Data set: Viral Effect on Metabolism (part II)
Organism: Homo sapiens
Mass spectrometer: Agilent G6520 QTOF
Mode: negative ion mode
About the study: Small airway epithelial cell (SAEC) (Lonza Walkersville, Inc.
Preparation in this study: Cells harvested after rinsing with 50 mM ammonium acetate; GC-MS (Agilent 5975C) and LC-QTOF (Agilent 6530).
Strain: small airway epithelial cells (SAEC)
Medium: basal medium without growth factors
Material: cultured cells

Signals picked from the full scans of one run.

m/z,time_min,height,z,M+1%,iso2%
383.115,4.51,1.2e3,-,-,-
388.116,4.51,1.1e3,-,-,-
326.127,4.51,1.1e3,-,-,-
433.311,4.51,1.1e3,-,-,-
427.319,4.52,1.9e3,1,40,-
143.033,4.52,1.2e3,-,-,-
1085.278,4.54,3.3e3,1,47,30
212.071,4.54,1.4e3,-,-,-
708.214,4.54,1.4e3,-,-,-
346.127,4.54,1.2e3,-,-,-
684.458,4.56,2.3e3,-,-,-
1033.327,4.56,1.4e3,1,51,-
1091.286,4.56,1.4e3,-,-,-
1150.423,4.56,1.3e3,1,58,-
424.111,4.56,1.2e3,-,-,-
185.154,4.57,3.4e3,-,-,-
483.135,4.57,2.2e3,-,-,-
579.207,4.57,1.6e3,-,-,-
271.227,4.59,3.1e3,1,28,-
1063.296,4.59,2.6e3,1,48,-
820.270,4.59,2.6e3,-,-,-
499.142,4.59,2.2e3,-,-,-
387.114,4.59,1.9e3,-,-,-
1107.265,4.59,1.1e3,1,63,-
757.156,4.61,1.9e3,1,42,-
492.157,4.61,1.6e3,-,-,-
765.197,4.61,1.5e3,1,43,-
469.165,4.61,1.1e3,-,-,-
478.153,4.62,2.5e3,-,-,-
1047.322,4.62,2.2e3,-,-,-
461.041,4.62,1.9e3,-,-,-
424.114,4.62,1.5e3,-,-,-
311.166,4.64,1.6e3,-,-,-
457.175,4.66,2.6e3,-,-,-
483.131,4.66,2.6e3,1,23,-
742.185,4.67,2.1e3,-,-,-
744.176,4.67,1.7e3,-,-,-
439.082,4.69,1.8e3,-,-,-
201.038,4.72,1.6e3,-,-,-
383.062,4.72,1.4e3,-,-,-
